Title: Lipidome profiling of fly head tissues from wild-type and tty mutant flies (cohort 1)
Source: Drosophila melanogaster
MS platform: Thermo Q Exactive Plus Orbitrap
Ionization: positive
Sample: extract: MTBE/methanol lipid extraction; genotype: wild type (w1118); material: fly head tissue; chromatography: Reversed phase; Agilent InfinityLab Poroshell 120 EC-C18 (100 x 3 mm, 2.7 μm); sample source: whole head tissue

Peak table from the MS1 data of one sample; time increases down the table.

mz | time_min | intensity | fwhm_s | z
698.631 | 15.03 | 1.4e5 | 6 | -
609.582 | 15.03 | 1.6e5 | 7 | -
876.802 | 15.03 | 1.3e5 | 54 | -
331.002 | 15.03 | 6.6e4 | 19 | -
479.393 | 15.04 | 1.1e5 | 49 | -
786.646 | 15.04 | 1.0e5 | 11 | -
844.680 | 15.04 | 8.1e4 | 17 | 1
696.687 | 15.05 | 1.3e5 | 11 | 1
626.681 | 15.05 | 1.2e5 | 13 | 1
881.764 | 15.05 | 8.8e4 | 20 | -
626.609 | 15.05 | 7.6e4 | 8 | -
752.640 | 15.06 | 5.5e5 | 11 | 1
732.614 | 15.06 | 5.4e5 | 11 | 1
687.554 | 15.06 | 5.3e5 | 10 | 1
668.619 | 15.06 | 3.4e5 | 8 | 1
904.761 | 15.06 | 2.5e5 | 9 | 1
640.697 | 15.06 | 2.4e5 | 12 | 1
878.817 | 15.06 | 1.1e5 | 15 | -
748.609 | 15.06 | 9.6e4 | 11 | -
331.284 | 15.06 | 9.1e4 | 81 | -
675.554 | 15.06 | 8.7e4 | 8 | -
742.683 | 15.06 | 8.7e4 | 11 | -
833.706 | 15.06 | 8.4e4 | 17 | -
591.608 | 15.06 | 7.8e4 | 9 | -
423.456 | 15.06 | 7.7e4 | 13 | -
722.618 | 15.06 | 7.5e4 | 5 | -
440.483 | 15.06 | 6.2e4 | 10 | -
461.367 | 15.06 | 6.2e4 | 18 | -
389.346 | 15.06 | 5.8e4 | 10 | -
703.528 | 15.06 | 5.5e4 | 4 | -
790.692 | 15.07 | 1.5e5 | 16 | -
780.704 | 15.07 | 1.2e5 | 2 | -
676.673 | 15.07 | 1.0e5 | 8 | 1
730.597 | 15.07 | 8.7e4 | 4 | -
654.677 | 15.07 | 5.8e4 | 9 | -
608.634 | 15.07 | 5.7e4 | 11 | -
712.635 | 15.08 | 8.0e4 | 6 | -
577.592 | 15.08 | 7.0e4 | 28 | -
898.726 | 15.08 | 6.9e4 | 10 | -
860.677 | 15.08 | 6.7e4 | 8 | -
635.598 | 15.08 | 6.3e4 | 4 | -
722.594 | 15.08 | 6.2e4 | 6 | -
371.205 | 15.08 | 5.3e4 | 5 | -
974.838 | 15.08 | 5.1e4 | 6 | -
327.078 | 15.08 | 5.0e4 | 8 | -
880.761 | 15.09 | 1.4e5 | 17 | -
930.776 | 15.09 | 1.0e5 | 20 | 1
877.805 | 15.09 | 7.0e4 | 40 | -
872.711 | 15.09 | 6.4e4 | 9 | -
380.280 | 15.09 | 6.1e4 | 6 | -
770.687 | 15.10 | 6.1e4 | 9 | -
740.713 | 15.12 | 2.5e5 | 11 | 1
812.661 | 15.12 | 1.2e5 | 10 | -
359.316 | 15.12 | 9.7e4 | 72 | -
808.703 | 15.13 | 5.3e5 | 27 | 1
713.569 | 15.13 | 5.1e5 | 9 | 1
758.629 | 15.13 | 1.4e5 | 8 | 1
859.524 | 15.13 | 1.1e5 | 9 | 1
616.566 | 15.13 | 7.5e4 | 7 | -
467.502 | 15.13 | 5.6e4 | 6 | -
316.321 | 15.13 | 5.3e4 | 6 | -
778.656 | 15.14 | 3.3e5 | 11 | 1
906.777 | 15.14 | 2.2e5 | 25 | 1
701.569 | 15.14 | 1.9e5 | 9 | 1
344.157 | 15.14 | 1.4e5 | 60 | -
774.624 | 15.14 | 1.3e5 | 7 | -
572.525 | 15.14 | 1.1e5 | 10 | 1
933.795 | 15.14 | 1.0e5 | 27 | -
544.509 | 15.14 | 8.8e4 | 10 | 1
379.336 | 15.14 | 8.0e4 | 29 | -
625.969 | 15.14 | 5.7e4 | 11 | -
786.528 | 15.14 | 5.6e4 | 14 | -
678.677 | 15.14 | 5.1e4 | 4 | -
699.595 | 15.15 | 1.3e5 | 9 | -
710.702 | 15.15 | 8.4e4 | 5 | -
652.624 | 15.15 | 8.2e4 | 11 | -
878.781 | 15.15 | 7.8e4 | 15 | -
461.472 | 15.15 | 7.4e4 | 4 | -
748.717 | 15.15 | 7.4e4 | 10 | -
789.547 | 15.15 | 6.8e4 | 7 | -
468.478 | 15.15 | 6.1e4 | 8 | -
834.719 | 15.16 | 3.3e5 | 19 | -
804.671 | 15.16 | 2.4e5 | 10 | 1
796.703 | 15.16 | 2.2e5 | 12 | 1
822.718 | 15.16 | 1.8e5 | 27 | -
838.677 | 15.16 | 1.2e5 | 11 | 1
492.514 | 15.16 | 1.2e5 | 11 | -
576.571 | 15.16 | 9.4e4 | 12 | 1
519.550 | 15.16 | 9.0e4 | 11 | -
449.472 | 15.16 | 8.9e4 | 10 | -
588.608 | 15.16 | 6.7e4 | 5 | -
694.634 | 15.16 | 6.6e4 | 11 | -
840.729 | 15.16 | 6.6e4 | 5 | -
605.624 | 15.16 | 6.2e4 | 15 | -
316.126 | 15.16 | 6.0e4 | 4 | -
860.734 | 15.16 | 1.6e5 | 12 | 1
774.733 | 15.16 | 1.5e5 | 8 | 1
366.264 | 15.16 | 9.2e4 | 16 | -
382.316 | 15.16 | 6.3e4 | 10 | -
427.357 | 15.16 | 5.3e4 | 6 | -
746.629 | 15.17 | 4.1e5 | 10 | -
932.792 | 15.17 | 1.3e5 | 30 | -
705.544 | 15.17 | 9.8e4 | 8 | -
622.649 | 15.17 | 9.4e4 | 11 | -
867.784 | 15.17 | 9.4e4 | 9 | -
451.451 | 15.17 | 8.2e4 | 7 | -
813.662 | 15.17 | 7.7e4 | 13 | -
612.592 | 15.17 | 6.4e4 | 4 | -
526.556 | 15.17 | 5.9e4 | 6 | -
772.273 | 15.17 | 5.2e4 | 9 | -
823.722 | 15.18 | 1.3e5 | 22 | -
636.666 | 15.18 | 1.0e5 | 16 | -
976.854 | 15.18 | 9.7e4 | 6 | -
749.548 | 15.18 | 7.7e4 | 7 | -
830.686 | 15.18 | 7.5e4 | 15 | -
882.775 | 15.18 | 7.4e4 | 12 | -
475.487 | 15.18 | 6.1e4 | 16 | -
761.219 | 15.18 | 5.2e4 | 7 | -
804.707 | 15.19 | 3.4e5 | 13 | -
739.585 | 15.19 | 1.9e5 | 8 | 1
647.459 | 15.19 | 1.1e5 | 9 | 1
772.624 | 15.19 | 5.5e4 | 6 | -
727.566 | 15.20 | 2.6e5 | 9 | -
466.498 | 15.20 | 1.6e5 | 8 | -
727.584 | 15.20 | 1.5e5 | 11 | -
521.440 | 15.20 | 1.0e5 | 55 | -
772.645 | 15.20 | 6.9e4 | 14 | -
623.653 | 15.20 | 5.1e4 | 4 | -
908.792 | 15.21 | 2.7e5 | 13 | 1
810.719 | 15.21 | 2.4e5 | 13 | 1
942.597 | 15.21 | 1.0e5 | 10 | -
977.857 | 15.21 | 8.1e4 | 7 | -
416.243 | 15.21 | 7.6e4 | 29 | -
501.375 | 15.21 | 7.2e4 | 11 | -
831.692 | 15.21 | 6.9e4 | 6 | -
367.336 | 15.21 | 6.3e4 | 12 | -
324.274 | 15.21 | 5.7e4 | 6 | -
450.277 | 15.21 | 5.7e4 | 6 | -
805.711 | 15.22 | 2.4e5 | 10 | -
747.633 | 15.22 | 1.9e5 | 8 | -
866.780 | 15.22 | 1.3e5 | 21 | -
886.749 | 15.22 | 1.0e5 | 9 | -
491.519 | 15.22 | 8.3e4 | 18 | -
714.624 | 15.22 | 7.6e4 | 5 | -
435.315 | 15.22 | 7.0e4 | 19 | -
872.711 | 15.22 | 6.7e4 | 6 | -
828.688 | 15.22 | 6.6e4 | 7 | -
900.742 | 15.22 | 6.5e4 | 6 | -
306.264 | 15.22 | 7.0e4 | 51 | -
770.650 | 15.22 | 6.4e4 | 4 | -
555.890 | 15.22 | 6.0e4 | 5 | -
660.594 | 15.22 | 5.6e4 | 5 | -
529.440 | 15.22 | 5.4e4 | 3 | -
724.717 | 15.23 | 1.2e5 | 7 | 1
935.810 | 15.23 | 9.1e4 | 13 | -
818.723 | 15.24 | 3.9e5 | 16 | -
892.797 | 15.24 | 3.3e5 | 13 | -
611.598 | 15.24 | 2.4e5 | 10 | 1
593.587 | 15.24 | 8.5e4 | 11 | -
731.559 | 15.26 | 1.3e5 | 10 | -
628.624 | 15.26 | 6.6e4 | 8 | -
825.817 | 15.27 | 2.9e5 | 17 | -
683.747 | 15.27 | 1.2e5 | 9 | -
848.734 | 15.27 | 1.1e5 | 22 | -
670.635 | 15.27 | 7.6e4 | 6 | -
728.588 | 15.27 | 7.6e4 | 9 | -
726.542 | 15.27 | 7.3e4 | 6 | -
619.639 | 15.27 | 7.1e4 | 2 | -
836.734 | 15.28 | 5.3e5 | 11 | 1
740.662 | 15.28 | 1.6e5 | 9 | -
756.635 | 15.28 | 8.1e4 | 4 | -
492.413 | 15.28 | 7.7e4 | 13 | -
547.582 | 15.28 | 6.1e4 | 4 | -
887.752 | 15.28 | 6.1e4 | 8 | -
793.674 | 15.28 | 5.5e4 | 4 | -
465.394 | 15.29 | 4.9e5 | 21 | 1
862.749 | 15.29 | 4.1e5 | 15 | -
566.624 | 15.29 | 2.3e5 | 11 | -
808.731 | 15.29 | 1.9e5 | 3 | -
797.732 | 15.29 | 1.8e5 | 7 | -
750.650 | 15.29 | 1.7e5 | 5 | -
771.717 | 15.29 | 1.2e5 | 9 | -
934.807 | 15.29 | 1.2e5 | 15 | -
445.278 | 15.29 | 1.1e5 | 21 | -
711.231 | 15.29 | 6.4e4 | 8 | -
704.559 | 15.29 | 6.3e4 | 6 | -
773.648 | 15.29 | 5.9e4 | 9 | -
753.600 | 15.29 | 5.6e4 | 7 | -
467.378 | 15.29 | 5.6e4 | 5 | -
393.291 | 15.29 | 5.1e4 | 4 | -
449.912 | 15.29 | 5.6e4 | 3 | -
826.820 | 15.30 | 1.8e5 | 18 | -
480.514 | 15.30 | 9.2e4 | 9 | -
469.416 | 15.30 | 8.4e4 | 9 | -
584.561 | 15.30 | 6.7e4 | 6 | -
927.789 | 15.30 | 6.2e4 | 11 | -
800.748 | 15.30 | 5.4e4 | 8 | -
798.718 | 15.31 | 1.3e5 | 9 | -
552.608 | 15.31 | 1.1e5 | 17 | -
482.493 | 15.31 | 1.0e5 | 4 | -
919.815 | 15.31 | 8.9e4 | 11 | -
728.667 | 15.31 | 7.6e4 | 8 | -
782.676 | 15.31 | 6.8e4 | 8 | -
906.812 | 15.31 | 6.5e4 | 10 | -
827.715 | 15.31 | 6.4e4 | 5 | -
741.643 | 15.31 | 5.9e4 | 8 | -
1058.660 | 15.32 | 4.1e5 | 9 | 1
863.752 | 15.32 | 2.5e5 | 10 | -
682.744 | 15.32 | 1.8e5 | 12 | -
841.695 | 15.32 | 1.5e5 | 9 | -
944.740 | 15.32 | 7.8e4 | 5 | -
786.528 | 15.32 | 7.5e4 | 5 | -
495.432 | 15.32 | 6.6e4 | 7 | -
463.487 | 15.32 | 6.4e4 | 7 | -
454.397 | 15.32 | 6.2e4 | 5 | -
384.295 | 15.32 | 6.1e4 | 10 | -
943.601 | 15.32 | 5.7e4 | 4 | -
383.331 | 15.32 | 5.6e4 | 13 | -
800.640 | 15.32 | 5.0e4 | 5 | -
893.800 | 15.33 | 1.9e5 | 12 | -
776.640 | 15.33 | 1.8e5 | 9 | 1
459.424 | 15.33 | 7.9e4 | 32 | -
769.674 | 15.33 | 6.6e4 | 5 | -
786.660 | 15.34 | 5.7e5 | 10 | 1
379.252 | 15.34 | 4.2e5 | 102 | -
729.600 | 15.34 | 2.8e5 | 10 | 1
824.733 | 15.34 | 2.2e5 | 10 | 1
866.708 | 15.34 | 2.1e5 | 13 | 1
703.585 | 15.34 | 1.9e5 | 7 | 1
375.305 | 15.34 | 1.4e5 | 21 | -
567.627 | 15.34 | 1.3e5 | 11 | -
548.467 | 15.34 | 1.2e5 | 35 | 1
534.452 | 15.34 | 1.1e5 | 45 | -
637.613 | 15.34 | 1.1e5 | 8 | -
844.739 | 15.34 | 9.9e4 | 12 | -
920.827 | 15.34 | 9.2e4 | 8 | -
799.721 | 15.34 | 8.1e4 | 6 | -
536.166 | 15.34 | 7.3e4 | 34 | -
904.796 | 15.34 | 6.6e4 | 13 | -
680.692 | 15.34 | 6.5e4 | 4 | -
482.429 | 15.34 | 6.5e4 | 6 | -
427.378 | 15.34 | 6.4e4 | 8 | -
654.640 | 15.34 | 6.2e4 | 7 | -
849.737 | 15.34 | 6.2e4 | 18 | -
806.687 | 15.35 | 5.1e5 | 8 | 1
832.703 | 15.35 | 2.1e5 | 9 | -
453.394 | 15.35 | 1.6e5 | 8 | -
491.410 | 15.35 | 1.6e5 | 12 | -
889.769 | 15.35 | 1.5e5 | 11 | -
757.574 | 15.35 | 9.9e4 | 10 | -
830.723 | 15.35 | 9.3e4 | 10 | -
918.812 | 15.35 | 9.2e4 | 13 | -
738.733 | 15.35 | 8.6e4 | 6 | -
369.352 | 15.35 | 7.5e4 | 6 | -
501.374 | 15.35 | 7.5e4 | 13 | -
465.467 | 15.35 | 6.4e4 | 10 | -
354.285 | 15.35 | 5.4e4 | 3 | -
895.816 | 15.35 | 5.1e4 | 3 | -
840.693 | 15.35 | 2.5e5 | 10 | -
871.739 | 15.35 | 1.0e5 | 6 | -
812.676 | 15.35 | 8.1e4 | 6 | -
702.642 | 15.35 | 5.7e4 | 6 | -
850.749 | 15.36 | 2.5e5 | 16 | 1
451.487 | 15.36 | 8.5e4 | 6 | -
489.503 | 15.36 | 7.3e4 | 9 | -
940.781 | 15.36 | 5.6e4 | 6 | -
464.374 | 15.36 | 5.4e4 | 4 | -
802.764 | 15.37 | 2.2e5 | 10 | 1
833.706 | 15.37 | 1.5e5 | 11 | -
776.749 | 15.37 | 1.1e5 | 8 | 1
787.605 | 15.37 | 7.5e4 | 3 | -
803.659 | 15.37 | 6.4e4 | 4 | -
849.764 | 15.37 | 5.3e4 | 2 | -
850.785 | 15.37 | 5.1e4 | 3 | -
767.616 | 15.38 | 4.1e5 | 8 | 1
447.915 | 15.38 | 9.3e4 | 5 | -
916.796 | 15.38 | 8.1e4 | 6 | -
366.264 | 15.38 | 7.1e4 | 10 | -
715.510 | 15.38 | 6.5e4 | 7 | -
416.373 | 15.38 | 6.2e4 | 7 | -
838.749 | 15.39 | 1.7e5 | 15 | -
794.687 | 15.39 | 1.4e5 | 4 | -
888.765 | 15.40 | 2.3e5 | 12 | -
820.703 | 15.40 | 1.1e5 | 6 | -
765.669 | 15.41 | 4.0e5 | 4 | -
306.264 | 15.41 | 8.4e4 | 7 | -
361.184 | 15.41 | 7.0e4 | 12 | -
876.765 | 15.41 | 1.6e5 | 10 | 1
644.598 | 15.41 | 1.2e5 | 10 | -
326.254 | 15.41 | 7.0e4 | 5 | -
305.251 | 15.41 | 5.6e4 | 23 | -
915.785 | 15.41 | 5.3e4 | 6 | -
800.675 | 15.42 | 2.3e5 | 11 | -
479.410 | 15.42 | 1.4e5 | 8 | -
494.529 | 15.43 | 2.4e5 | 7 | 1
520.545 | 15.43 | 1.1e5 | 3 | -
742.655 | 15.43 | 9.8e4 | 5 | 1
507.424 | 15.43 | 8.6e4 | 21 | -
754.728 | 15.43 | 8.5e4 | 9 | -
600.556 | 15.43 | 7.8e4 | 8 | -
872.770 | 15.44 | 3.4e5 | 12 | 1
594.944 | 15.44 | 1.9e5 | 77 | -
755.617 | 15.44 | 1.9e5 | 12 | 1
859.757 | 15.44 | 1.6e5 | 10 | -
839.752 | 15.44 | 1.4e5 | 10 | -
479.482 | 15.44 | 1.2e5 | 8 | -
712.040 | 15.44 | 1.1e5 | 6 | -
380.279 | 15.44 | 9.0e4 | 8 | -
468.514 | 15.44 | 7.6e4 | 8 | -
865.768 | 15.45 | 2.6e5 | 11 | -
808.702 | 15.45 | 2.4e5 | 13 | -
759.590 | 15.45 | 1.1e5 | 8 | -
914.780 | 15.45 | 1.0e5 | 8 | -
538.882 | 15.45 | 9.6e4 | 6 | -
794.636 | 15.45 | 9.3e4 | 4 | -
612.180 | 15.45 | 7.4e4 | 4 | -
801.679 | 15.46 | 1.5e5 | 11 | -
768.670 | 15.46 | 1.4e5 | 10 | -
892.724 | 15.46 | 1.1e5 | 11 | 1
496.509 | 15.46 | 9.3e4 | 9 | -
650.005 | 15.46 | 9.2e4 | 17 | -
780.691 | 15.46 | 8.5e4 | 3 | -
817.710 | 15.46 | 7.4e4 | 7 | -
531.890 | 15.46 | 7.4e4 | 31 | -
756.591 | 15.46 | 7.3e4 | 6 | -
858.754 | 15.47 | 2.5e5 | 9 | -
534.452 | 15.47 | 1.0e5 | 12 | -
352.306 | 15.47 | 7.6e4 | 33 | -
894.812 | 15.48 | 1.7e5 | 9 | -
802.655 | 15.48 | 1.1e5 | 15 | -
561.916 | 15.48 | 1.0e5 | 8 | -
664.696 | 15.48 | 9.1e4 | 5 | -
495.407 | 15.48 | 8.6e4 | 6 | -
842.709 | 15.48 | 2.6e5 | 8 | -
469.416 | 15.48 | 1.7e5 | 13 | -
522.525 | 15.48 | 1.5e5 | 7 | -
497.447 | 15.48 | 1.2e5 | 7 | -
579.535 | 15.48 | 5.3e4 | 4 | -
793.631 | 15.49 | 1.6e5 | 9 | -
760.220 | 15.49 | 1.4e5 | 6 | -
769.673 | 15.49 | 1.2e5 | 7 | -
555.890 | 15.49 | 6.3e4 | 5 | -
804.781 | 15.51 | 1.0e5 | 3 | -
805.673 | 15.51 | 8.1e4 | 6 | -
739.307 | 15.51 | 7.5e4 | 7 | -
825.765 | 15.52 | 4.8e5 | 9 | -
864.765 | 15.52 | 3.4e5 | 14 | -
1162.723 | 15.52 | 1.6e5 | 8 | -
795.690 | 15.52 | 1.4e5 | 6 | -
738.024 | 15.52 | 1.1e5 | 9 | -
663.454 | 15.52 | 1.1e5 | 3 | -
781.631 | 15.52 | 8.6e4 | 5 | -
729.672 | 15.53 | 4.5e5 | 10 | -
868.723 | 15.53 | 3.8e5 | 9 | -
853.847 | 15.53 | 2.3e5 | 8 | -
464.293 | 15.53 | 1.4e5 | 16 | -
843.711 | 15.53 | 1.4e5 | 8 | -
890.781 | 15.54 | 4.5e5 | 18 | 1
834.719 | 15.54 | 3.6e5 | 11 | 1
764.004 | 15.54 | 8.2e4 | 3 | -
519.441 | 15.54 | 4.0e5 | 11 | 1
852.766 | 15.54 | 3.6e5 | 8 | 1
804.697 | 15.54 | 2.3e5 | 5 | -
884.739 | 15.54 | 1.8e5 | 7 | -
804.671 | 15.54 | 1.7e5 | 7 | -
731.617 | 15.54 | 1.6e5 | 10 | -
529.440 | 15.54 | 1.1e5 | 9 | -
501.409 | 15.54 | 9.5e4 | 11 | -
306.264 | 15.54 | 9.4e4 | 13 | -
508.545 | 15.54 | 7.4e4 | 7 | -
894.740 | 15.55 | 3.5e5 | 8 | -
869.727 | 15.55 | 2.5e5 | 10 | -
721.634 | 15.55 | 1.8e5 | 11 | -
918.811 | 15.55 | 1.3e5 | 14 | -
689.558 | 15.55 | 1.3e5 | 24 | -
732.590 | 15.55 | 7.6e4 | 3 | -
860.735 | 15.56 | 1.3e5 | 10 | -
473.440 | 15.56 | 1.1e5 | 6 | -
897.754 | 15.57 | 3.8e5 | 9 | 1
797.634 | 15.57 | 3.2e5 | 9 | -
732.618 | 15.57 | 1.3e5 | 7 | -
765.356 | 15.57 | 9.7e4 | 5 | -
757.633 | 15.58 | 2.8e5 | 11 | -
608.671 | 15.58 | 1.8e5 | 8 | -
841.710 | 15.58 | 1.7e5 | 10 | -
879.785 | 15.58 | 1.3e5 | 11 | -
724.790 | 15.58 | 1.3e5 | 12 | -
788.544 | 15.58 | 1.1e5 | 8 | -
730.674 | 15.58 | 1.0e5 | 9 | -
785.604 | 15.58 | 8.8e4 | 8 | -
595.941 | 15.58 | 7.4e4 | 4 | -
481.425 | 15.59 | 3.0e5 | 12 | 1
851.779 | 15.59 | 2.8e5 | 7 | -
817.612 | 15.59 | 2.6e5 | 8 | -
895.743 | 15.59 | 2.0e5 | 8 | -
460.363 | 15.59 | 1.4e5 | 10 | -
690.506 | 15.59 | 1.2e5 | 4 | -
313.274 | 15.59 | 6.6e4 | 3 | -
896.749 | 15.60 | 5.5e5 | 9 | -
828.649 | 15.60 | 4.4e5 | 11 | 1
